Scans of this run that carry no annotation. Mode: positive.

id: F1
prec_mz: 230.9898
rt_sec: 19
peaks:
  142.0865: 10000
  229.1547: 8999
  70.0661: 1895
  170.0793: 751
  114.0536: 746
  116.0718: 638
  124.0767: 505
  84.0454: 373

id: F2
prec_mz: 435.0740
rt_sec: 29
peaks:
  229.0316: 10000
  120.0810: 1862
  166.0857: 1364
  231.0827: 1073
  230.0352: 753
  121.0842: 310
  167.0890: 237

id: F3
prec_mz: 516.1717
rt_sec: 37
peaks:
  228.0865: 10000
  154.0495: 3601
  229.0903: 1388
  210.0756: 1187
  180.0660: 476
  179.0707: 461
  155.0537: 377
  138.0905: 234
  164.0703: 226
  166.0874: 205

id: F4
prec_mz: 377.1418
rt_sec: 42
peaks:
  377.1411: 10000
  279.0731: 1389
  216.1224: 1260
  147.0432: 1179
  297.0867: 881
  245.1012: 773
  156.0753: 504
  150.0904: 475
  219.0160: 475
  220.1163: 403
  237.0245: 403
  221.0418: 385
  280.0808: 377
  86.0971: 369
  177.0543: 361
  110.0706: 356
  119.0499: 353
  97.0285: 345

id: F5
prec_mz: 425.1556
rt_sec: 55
peaks:
  188.0704: 10000
  205.0968: 2338
  146.0597: 2097
  189.0741: 1520
  159.0912: 495
  144.0805: 472
  206.0994: 280
  132.0801: 239
  147.0628: 224

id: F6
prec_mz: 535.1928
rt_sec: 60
peaks:
  188.0707: 10000
  205.0977: 2179
  189.0740: 1697
  177.0548: 1267
  146.0598: 1234
  159.0928: 501
  195.0644: 399
  206.0998: 298
  132.0812: 227

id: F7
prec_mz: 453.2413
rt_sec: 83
peaks:
  453.2416: 10000
  366.2097: 1820
  127.0395: 674
  247.1578: 664
  435.2305: 609
  274.1806: 462
  436.2404: 437
  392.2275: 418
  367.2132: 365
  292.1233: 314
  292.0998: 267
  136.0764: 263
  166.0869: 254
  230.1404: 252
  314.2041: 238
  219.1794: 233
  161.1349: 227
  409.2454: 197

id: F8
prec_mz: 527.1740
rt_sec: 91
peaks:
  527.1738: 10000
  362.1975: 2155
  347.0945: 1615
  363.2039: 600
  131.0494: 490
  160.0756: 371
  132.0498: 307
  331.1029: 296
  185.0495: 258
  163.0754: 251
  364.2057: 232
  272.0714: 230
  202.0618: 197
  344.1875: 181
  144.0801: 165
  177.0538: 163
  366.2257: 163
  365.1212: 161

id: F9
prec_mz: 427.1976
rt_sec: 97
peaks:
  177.0543: 10000
  265.1442: 2327
  343.1649: 2052
  145.0282: 1898
  178.0585: 1301
  247.1327: 758
  248.1293: 659
  187.1124: 509
  175.0751: 502
  201.1277: 473
  203.1073: 452
  344.1690: 427
  150.0912: 411
  229.1216: 406
  266.1471: 384
  409.1983: 380
  217.1221: 296
  198.1127: 291

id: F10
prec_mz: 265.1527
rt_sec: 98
peaks:
  177.0546: 10000
  145.0282: 8213
  117.0334: 1960
  149.0596: 1837
  178.0582: 881
  146.0316: 688
  134.0359: 252
  89.0389: 238

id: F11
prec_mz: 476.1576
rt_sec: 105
peaks:
  161.0597: 10000
  193.0856: 4785
  133.0619: 2350
  162.0634: 1058
  105.0709: 907
  177.0544: 728
  145.0264: 568
  265.1543: 519
  161.0345: 462
  134.0672: 359
  143.0597: 311

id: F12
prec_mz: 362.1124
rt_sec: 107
peaks:
  131.0488: 10000
  163.0756: 2698
  237.0279: 1500
  103.0530: 1467
  219.0168: 1201
  132.0514: 834
  255.0382: 325
  318.0448: 321
  128.9863: 310
  110.9743: 293
  163.0378: 285
  104.0566: 283
  201.0033: 258
  97.0283: 247
  164.0786: 247
  145.0485: 241
  146.9959: 226
  161.0113: 226

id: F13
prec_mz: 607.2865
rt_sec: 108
peaks:
  265.1547: 10000
  177.0545: 6875
  266.1578: 1802
  178.0583: 859
  248.1281: 853
  317.1197: 372
  145.0279: 251

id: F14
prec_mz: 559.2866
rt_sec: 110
peaks:
  265.1546: 10000
  177.0545: 8467
  266.1577: 1686
  178.0582: 1020
  248.1286: 803
  145.0283: 275

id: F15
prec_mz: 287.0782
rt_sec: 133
peaks:
  230.1169: 10000
  202.0871: 6201
  172.0748: 3945
  272.1270: 1415
  144.0811: 1362
  200.0722: 1121
  216.1031: 830
  201.0560: 771
  135.0424: 614
  133.0632: 570
  237.0253: 570
  190.0901: 562
  163.0400: 558
  219.0192: 484
  98.9777: 473
  158.9958: 428
  115.0515: 413
  116.9877: 413

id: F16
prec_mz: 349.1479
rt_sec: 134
peaks:
  127.0362: 10000
  177.0549: 9727
  332.2199: 9609
  331.1270: 7334
  329.1140: 6743
  274.1803: 6665
  175.1209: 5020
  333.2274: 4785
  103.0382: 4548
  145.0327: 4509
  211.0841: 3843
  147.0458: 3491
  240.0884: 3411
  285.0898: 3059

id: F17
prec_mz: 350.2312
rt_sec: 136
peaks:
  350.2319: 10000
  193.0504: 1182
  332.2231: 1010
  177.0549: 1004
  145.0274: 309
  194.1171: 261
  331.1275: 235
  348.2213: 194
  178.0588: 182
  153.1288: 181
  260.1649: 160
  170.0592: 145
  149.0606: 141
  175.1246: 139
  335.2071: 139
  226.0393: 136
  302.2114: 129
  133.0287: 127

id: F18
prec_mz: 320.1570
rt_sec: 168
peaks:
  316.2272: 10000
  177.0552: 9077
  247.1568: 5239
  232.1330: 5010
  84.0453: 4531
  145.0284: 4456
  314.2112: 4043
  130.0486: 3574
  274.1803: 2844
  317.2297: 1726
  233.1370: 1584
  160.0064: 1304
  248.1593: 1298
  300.1956: 1290
  315.2173: 1105
  234.1480: 921
  186.1281: 881
  260.1649: 868

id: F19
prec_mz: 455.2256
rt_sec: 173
peaks:
  453.2095: 10000
  455.2243: 9448
  203.0542: 2069
  275.1597: 868
  161.1331: 578
  159.1161: 479
  217.1615: 388
  177.0554: 361
  369.1595: 304
  160.0775: 278
  148.0749: 262
  199.1482: 242
  427.1556: 238
  219.1760: 233
  204.0520: 210
  127.0392: 208
  143.0878: 208
  189.0408: 203

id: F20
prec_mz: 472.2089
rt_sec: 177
peaks:
  177.0546: 10000
  307.2087: 4014
  427.1509: 2429
  469.2627: 2396
  291.1350: 1849
  306.2076: 1732
  145.0288: 1427
  178.0582: 1042
  470.2640: 1036
  160.0743: 1019
  428.1552: 900
  308.2131: 818
  472.2113: 701
  288.1963: 392
  289.1990: 337
  292.1339: 331
  145.0519: 304
  127.0390: 275

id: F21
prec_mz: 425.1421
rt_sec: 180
peaks:
  177.0544: 10000
  145.0280: 1937
  425.1413: 1192
  178.0591: 604

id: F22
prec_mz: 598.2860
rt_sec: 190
peaks:
  598.2859: 10000
  554.2960: 7695
  555.2986: 2522
  406.1753: 2277
  289.0711: 1891
  350.2334: 1582
  425.1494: 936
  406.6770: 889
  243.0645: 792
  409.1841: 780
  332.2222: 768
  325.1483: 681
  153.0180: 533
  271.0601: 510
  512.2843: 495
  407.1802: 480
  207.1394: 409
  351.2348: 386

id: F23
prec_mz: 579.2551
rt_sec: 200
peaks:
  177.0546: 10000
  265.1547: 9541
  153.0545: 3313
  266.1579: 1688
  248.1281: 1204
  178.0581: 1097
  145.0281: 399
  154.0574: 389

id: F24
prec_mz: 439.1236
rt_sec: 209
peaks:
  437.2339: 10000
  188.0379: 9717
  151.0392: 6792
  170.0270: 2030
  160.0759: 1971
  189.0404: 1487
  127.0393: 923
  230.1380: 825
  193.0488: 748
  274.1169: 733
  169.0517: 723
  357.1848: 674
  152.0413: 657
  177.0569: 641
  314.0705: 589
  190.0327: 539
  203.0521: 509
  392.1670: 447

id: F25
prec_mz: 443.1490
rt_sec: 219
peaks:
  161.0595: 10000
  133.0655: 3110
  441.2424: 2607
  193.0861: 2229
  162.0625: 1438
  237.1079: 1310
  440.2297: 1277
  177.0557: 974
  158.9976: 889
  105.0704: 828
  177.1266: 767
  235.1693: 706
  228.0974: 687
  193.0471: 666
  177.0050: 556
  189.0877: 537
  163.0393: 528
  122.0263: 510

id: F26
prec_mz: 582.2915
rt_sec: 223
peaks:
  538.3011: 10000
  582.2911: 6978
  334.2382: 3616
  539.3047: 3291
  335.2418: 746
  540.3071: 594
  273.0763: 569
  496.2908: 555
  332.2217: 229

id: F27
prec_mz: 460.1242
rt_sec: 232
peaks:
  457.2421: 10000
  458.2442: 3967
  177.0546: 3921
  343.0818: 980
  145.0287: 897
  127.0378: 668
  193.0490: 606
  277.1761: 512
  313.0736: 490
  203.0532: 336
  284.1971: 335
  85.0302: 302
  427.0988: 253
  197.0986: 250
  413.1748: 248
  235.1702: 241
  445.1082: 234
  105.0709: 226

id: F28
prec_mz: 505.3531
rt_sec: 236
peaks:
  235.1693: 10000
  253.1796: 9307
  177.1276: 4985
  236.1723: 2025
  254.1835: 1816
  217.1590: 1538
  161.1330: 1014
  178.1314: 819
  205.1596: 662
  219.1743: 610
  237.1824: 399
  159.1177: 359
  111.0809: 352
  201.1630: 344
  133.1011: 340
  147.1155: 339
  127.0382: 339
  175.1482: 322

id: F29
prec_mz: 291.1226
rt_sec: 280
peaks:
  219.0634: 10000
  161.0593: 7979
  220.0705: 1348
  135.1022: 916
  105.0704: 792
  189.0503: 740
  191.0696: 656
  133.0645: 640
  207.0656: 616
  162.1294: 440
  127.0403: 432
  162.0644: 388
  208.1364: 324
  133.1038: 316
  105.0341: 312

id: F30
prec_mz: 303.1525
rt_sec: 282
peaks:
  303.1526: 10000
  294.1469: 4485
  265.1080: 2218
  288.1465: 1644
  256.1026: 1461
  250.1028: 786
  240.1152: 368
  186.0839: 364
  218.0986: 350
  280.1490: 335
  191.0755: 328
  206.0787: 320
  285.1415: 318
  289.1527: 289
  227.1055: 272
  242.1126: 272
  212.0989: 267
  207.0718: 265

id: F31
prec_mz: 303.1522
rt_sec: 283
peaks:
  303.1527: 10000
  294.1467: 3960
  265.1085: 2734
  256.1032: 1637
  288.1473: 1580
  250.1026: 788
  191.0766: 457
  206.0827: 456
  221.1033: 361
  289.1533: 359
  212.0970: 359
  218.0968: 344
  186.0831: 325
  197.0761: 319
  227.1080: 313
  198.0659: 312
  295.1485: 288
  235.1389: 257

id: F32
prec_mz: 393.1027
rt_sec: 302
peaks:
  127.0384: 10000
  109.0275: 3311
  145.0475: 1760
  99.0430: 1718
  103.0396: 1001
  129.0181: 861
  193.0480: 843
  231.0460: 801
  128.0418: 796
  85.0299: 768
  213.0405: 712
  147.0285: 624
  97.0261: 554
  177.0913: 466
  81.0335: 442
  130.0210: 438
  215.1420: 405
  153.0136: 363

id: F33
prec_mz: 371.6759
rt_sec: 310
peaks:
  371.6756: 10000
  327.6502: 9634
  349.6623: 8931
  340.6579: 5527
  285.1418: 4604
  326.6605: 4226
  350.1661: 4180
  328.1494: 3955
  203.0333: 3250
  362.6705: 3025
  299.1364: 2415
  341.1595: 2401
  257.1107: 2007
  363.1729: 1995
  120.0810: 1841
  353.6635: 1786
  270.1165: 1642
  307.1548: 1630

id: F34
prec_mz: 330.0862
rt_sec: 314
peaks:
  203.0342: 10000
  98.9752: 2385
  215.0336: 1888
  163.0382: 1682
  202.0242: 1525
  158.9960: 1510
  204.0376: 1418
  116.9863: 1188
  147.0431: 1099
  219.0170: 1061
  215.0653: 1028
  177.0072: 911
  224.0703: 873
  319.0128: 837
  237.0303: 690
  251.0964: 677
  110.9753: 649
  135.1148: 627

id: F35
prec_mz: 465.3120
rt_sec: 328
peaks:
  465.3118: 10000
  177.0547: 4424
  289.2645: 1006
  272.2374: 994
  218.1909: 891
  248.1287: 834
  145.0290: 737
  178.0581: 593
  396.2405: 293
  315.2434: 250
  273.2402: 233
  290.2655: 216
  203.1758: 203
  162.1292: 191
  219.1960: 180
  381.2171: 139
  397.2475: 127
  382.2260: 117

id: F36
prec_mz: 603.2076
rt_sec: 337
peaks:
  203.0337: 10000
  215.0340: 2844
  204.0375: 1293
  135.1163: 1221
  107.0856: 848
  355.1554: 558
  153.1248: 285
  216.0375: 279
  337.1404: 259
  203.1772: 242
  127.0387: 228

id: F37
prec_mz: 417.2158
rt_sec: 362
peaks:
  417.2153: 10000
  389.0877: 8696
  361.0940: 2358
  346.6779: 2130
  390.0909: 1906
  404.1084: 1754
  403.2200: 1332
  347.1784: 997
  304.1316: 775
  290.1299: 719
  371.0763: 716
  388.7045: 598
  332.1665: 550
  403.7211: 541
  375.2058: 470
  391.0930: 468
  374.7065: 459
  360.1955: 432

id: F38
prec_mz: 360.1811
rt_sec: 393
peaks:
  149.0586: 10000
  105.0334: 3093
  150.0649: 1406
  204.0403: 547

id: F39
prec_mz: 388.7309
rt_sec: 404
peaks:
  356.2379: 10000
  356.7392: 5430
  314.1900: 4346
  365.2420: 2534
  359.0781: 2344
  314.6929: 2179
  265.1637: 1719
  321.7004: 1199
  357.2337: 1156
  365.7422: 1005
  219.1763: 991
  247.1508: 761
  322.2050: 718
  203.0348: 704
  237.1367: 625
  331.0805: 621
  337.2079: 617
  339.1454: 549

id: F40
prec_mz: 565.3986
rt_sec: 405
peaks:
  356.2368: 10000
  356.7386: 5312
  365.2416: 2438
  357.2399: 1451
  365.7434: 1304
  456.3152: 850
  456.8167: 664
  321.7016: 657
  314.1902: 586
  265.1640: 381
  366.2448: 370
  322.2033: 302
  347.2328: 283
  357.7404: 261
  314.6914: 258
  358.2340: 238
  457.3187: 209
  256.1589: 208

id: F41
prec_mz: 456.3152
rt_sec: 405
peaks:
  356.2370: 10000
  241.1560: 6567
  356.7383: 5098
  314.1895: 2856
  365.2420: 2349
  259.1665: 2052
  265.1641: 1550
  357.2399: 1454
  321.7021: 1445
  314.6913: 1422
  365.7431: 1351
  256.1592: 854
  322.2037: 759
  242.1596: 659
  315.1933: 400
  323.1957: 385
  366.2432: 360
  247.1527: 303

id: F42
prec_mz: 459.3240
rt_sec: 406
peaks:
  241.1563: 10000
  356.2370: 9067
  356.7385: 6025
  314.1901: 3057
  259.1666: 3010
  365.2414: 2195
  357.2405: 1853
  242.1599: 1692
  314.6915: 1542
  265.1634: 1517
  321.7007: 1484
  365.7430: 1444
  322.2027: 845
  256.1596: 826
  315.1945: 524
  260.1697: 502
  323.1962: 491
  366.2444: 403

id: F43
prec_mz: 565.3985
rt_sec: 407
peaks:
  356.2372: 10000
  356.7391: 5454
  365.2420: 2500
  365.7441: 1467
  357.2404: 1416
  314.1901: 806
  321.7018: 759
  456.3151: 614
  265.1632: 553
  456.8164: 476
  322.2030: 401
  366.2436: 346
  314.6924: 297
  347.2340: 284
  357.7410: 278
  256.1598: 253
  315.1967: 220
  358.2337: 209

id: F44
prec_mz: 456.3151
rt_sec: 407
peaks:
  356.2369: 10000
  241.1567: 8384
  356.7396: 5220
  314.1911: 3467
  365.2417: 2869
  259.1664: 2820
  265.1627: 1918
  357.2400: 1532
  321.7008: 1483
  314.6913: 1295
  365.7439: 1221
  256.1589: 1069
  242.1620: 907
  322.2053: 762
  315.1929: 565
  323.1963: 543
  237.1339: 484
  443.2440: 474

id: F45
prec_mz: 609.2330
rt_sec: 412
peaks:
  237.0757: 10000
  222.0529: 3345
  163.0392: 1454
  153.1285: 1169
  209.0843: 1106
  261.1113: 1072
  238.0768: 1022
  203.0364: 909
  189.0547: 768
  223.0577: 677
  227.2003: 620
  135.1141: 567
  236.0652: 473
  254.0776: 467
  389.2029: 454
  184.0736: 269
  328.1838: 266
  107.0841: 263

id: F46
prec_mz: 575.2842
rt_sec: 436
peaks:
  575.2841: 10000
  133.0858: 1090
  177.1113: 909
  455.3312: 713
  89.0579: 555
  495.3889: 464
  573.2631: 310
  134.0905: 284
  219.1667: 274
  71.0868: 261
  572.2640: 255
  169.1926: 251

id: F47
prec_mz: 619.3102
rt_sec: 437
peaks:
  619.3107: 10000
  540.0062: 3164
  477.9901: 1144
  558.0152: 1064
  475.9954: 710
  455.9856: 550
  393.9704: 504
  413.9785: 421
  415.9742: 403
  499.3600: 352
  331.9522: 341
  541.0070: 294
  351.9600: 211
  457.9854: 187
  353.9587: 181
  539.3549: 118
  539.9297: 115
  395.9672: 113

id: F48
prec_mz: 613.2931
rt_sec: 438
peaks:
  613.2930: 10000
  533.3384: 4204
  277.0940: 1106
  489.3116: 863
  534.3466: 686
  251.0807: 669
  535.3310: 542
  517.3684: 526
  216.1220: 453

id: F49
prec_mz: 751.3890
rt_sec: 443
peaks:
  748.4538: 10000
  751.3893: 7764
  747.4493: 2986
  749.4579: 2385
  89.0603: 678
  133.0869: 565
  749.3660: 452

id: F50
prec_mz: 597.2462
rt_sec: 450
peaks:
  597.2460: 10000
  435.2154: 7236
  212.0454: 3066
  436.2180: 2922
  266.0906: 2253
  283.0924: 1621
  595.3687: 1005
  265.0803: 673
  281.0766: 605
  437.2237: 578
  230.0575: 558
  287.0919: 525
  267.0948: 468
  153.1279: 444
  203.1080: 387
  227.2027: 380
  213.0476: 370
  353.1331: 363

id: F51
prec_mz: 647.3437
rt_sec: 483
peaks:
  647.3419: 10000
  184.0710: 443
  527.3898: 364
  133.0862: 239
  177.1145: 215
  644.4130: 160

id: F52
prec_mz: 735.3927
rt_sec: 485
peaks:
  735.3941: 10000
  732.4504: 193
  634.4611: 178
  633.4518: 164
  635.4596: 155
  615.4359: 125
  184.0729: 93
  177.1128: 91
  133.0853: 89

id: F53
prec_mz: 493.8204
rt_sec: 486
peaks:
  493.8208: 10000
  366.7355: 749
  423.2818: 722
  479.8240: 668
  394.7823: 538
  310.1936: 471
  367.2458: 438
  484.8126: 428
  373.7439: 394
  430.2883: 311
  437.2861: 307
  367.7396: 302
  423.7819: 300
  480.3213: 271
  485.3156: 242
  338.2323: 238
  166.1622: 211
  317.7058: 211

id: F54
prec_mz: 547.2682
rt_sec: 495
peaks:
  547.2664: 10000
  346.2479: 6914
  175.1089: 6680
  177.1237: 2003
  193.1203: 1680
  345.2385: 1652
  176.1123: 1573
  287.1979: 1486
  219.1350: 1323
  347.2517: 1282
  125.0574: 1009
  175.0783: 463
  111.0398: 366
  81.0339: 356

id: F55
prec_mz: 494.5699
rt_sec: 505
peaks:
  494.5657: 10000
  203.0536: 714

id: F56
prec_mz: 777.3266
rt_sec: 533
peaks:
  777.3234: 10000
  578.1540: 7607
  377.1373: 4548
  579.1604: 4448
  576.3064: 2649
  423.1793: 2510
  580.1634: 1851
  222.1568: 1812
  184.0735: 1664
  378.1408: 1442
  575.3040: 1370
  577.3085: 1247
  240.0025: 683
  395.1785: 564
  225.0129: 528
  221.1506: 485
  424.1823: 481
  395.1414: 473

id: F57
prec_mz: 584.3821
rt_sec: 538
peaks:
  584.3838: 10000
  273.0774: 2333
  558.0125: 477

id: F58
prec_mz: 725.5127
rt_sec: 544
peaks:
  599.5013: 10000
  600.5044: 4382
  601.5168: 4346
  148.9974: 3420
  603.5339: 3372
  725.5093: 2673
  604.5331: 1809
  339.2892: 1407
  723.4883: 1333
  597.4858: 1204
  183.0438: 901
  722.4906: 889
  602.5198: 864
  577.5159: 827
  109.1045: 771
  263.2336: 735
  153.1269: 710
  574.4855: 710

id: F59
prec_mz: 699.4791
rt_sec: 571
peaks:
  699.4734: 10000
  573.4894: 6104
  577.5206: 5273
  575.5013: 2793
  574.4893: 2104
  313.2762: 1458
  576.5063: 1206
  239.2369: 1154
  95.0854: 924
  261.2210: 898
  109.1044: 751
  578.5265: 742
  183.0399: 720
  389.2519: 707
  601.5179: 685
  599.5064: 638
  339.2947: 607
  117.0895: 594

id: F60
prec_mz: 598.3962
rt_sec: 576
peaks:
  598.3972: 10000

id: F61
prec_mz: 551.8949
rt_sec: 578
peaks:
  133.0846: 10000
  221.1392: 8741
  89.0609: 8469

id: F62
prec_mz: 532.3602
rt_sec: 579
peaks:
  532.3585: 10000
  203.0520: 540
  177.1158: 461
  365.1085: 428
  144.0765: 372

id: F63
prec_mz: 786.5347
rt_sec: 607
peaks:
  786.5403: 10000
  184.0726: 9272
  603.5256: 781
  185.0763: 763
  604.5341: 501
  599.5034: 428
  115.0737: 397
  505.3322: 364
  621.4249: 301
  389.2506: 297
  447.2908: 295
  563.3799: 295
  784.5874: 287
  175.1316: 283
  737.5045: 278
  117.0889: 276
  679.4543: 260
  738.5132: 218

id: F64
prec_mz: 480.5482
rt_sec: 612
peaks:
  480.5529: 10000
  478.5369: 374
  464.5289: 279

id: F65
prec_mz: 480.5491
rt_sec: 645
peaks:
  480.5500: 10000
  478.2894: 409

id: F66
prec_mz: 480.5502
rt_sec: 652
peaks:
  480.5501: 10000
  478.5332: 493

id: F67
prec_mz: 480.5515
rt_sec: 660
peaks:
  480.5513: 10000

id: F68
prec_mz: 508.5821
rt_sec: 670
peaks:
  508.5811: 10000
  254.2490: 3501
  282.2778: 3386
  255.2522: 706
  271.2743: 687
  283.2846: 687
  299.3072: 630
  281.2945: 477
  506.5673: 352
  253.2609: 254
  226.2172: 191

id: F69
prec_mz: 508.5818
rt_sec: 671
peaks:
  508.5823: 10000
  254.2488: 1385
  282.2797: 1116
  299.2977: 325
  506.5690: 291
  253.2624: 286
  281.2803: 206

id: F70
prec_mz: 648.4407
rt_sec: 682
peaks:
  648.4410: 10000
  389.2500: 700
  621.4186: 517
  380.2414: 503
  563.3469: 493
  467.3058: 446
  563.3842: 409

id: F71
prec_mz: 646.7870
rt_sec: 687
peaks:
  409.2655: 10000
  563.3727: 9937
  467.3173: 9028
  380.7492: 8896
  447.2991: 7920
  621.4206: 7144
  438.2859: 7080
  331.2132: 6885
  380.2451: 6689
  505.3287: 5781
  564.3903: 5781
  496.3152: 5454
  622.4257: 4934

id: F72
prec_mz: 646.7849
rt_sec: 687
peaks:
  467.3041: 10000
  505.3299: 9790
  409.2629: 9722
  447.2914: 8740
  563.3855: 7974
  389.2494: 7764
  117.0914: 6714
  409.7723: 6226
  475.2921: 6084
  496.3325: 5806

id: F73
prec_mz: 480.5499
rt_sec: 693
peaks:
  480.5509: 10000
  256.3020: 414

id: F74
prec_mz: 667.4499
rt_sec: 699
peaks:
  667.4533: 10000
  380.2478: 553
  621.4278: 506
  389.2519: 478
  409.2717: 441
  87.0442: 419
  438.2906: 384
  342.2130: 378
  447.2935: 347
  496.3298: 344
  563.3815: 322
  175.1347: 300
  622.0308: 294
  554.3683: 284
  652.1000: 263
  525.3682: 253
  467.3065: 250
  505.3376: 244

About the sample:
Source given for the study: food metagenome
Mass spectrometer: maXis
Preparation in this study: Standard ethanol extraction; C18 reversed-phase UHPLC; Bruker maXis Impact QTOF, positive polarity data-dependent LC-MS/MS.
Study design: Global FoodOmics survey of fruit and vegetable metabolomes from many different foods, extracted with ethanol and profiled by untargeted LC-MS/MS. Each food item is a separate sample, with blanks and a standard mix as controls.
Material: polluted orange inner piece (proximal to pollution on outer skin)
Extract: ethanol
Method: dilution 1x
Treatment: raw
Project: GFOP - Food - Plate16 fruit/veg
Repository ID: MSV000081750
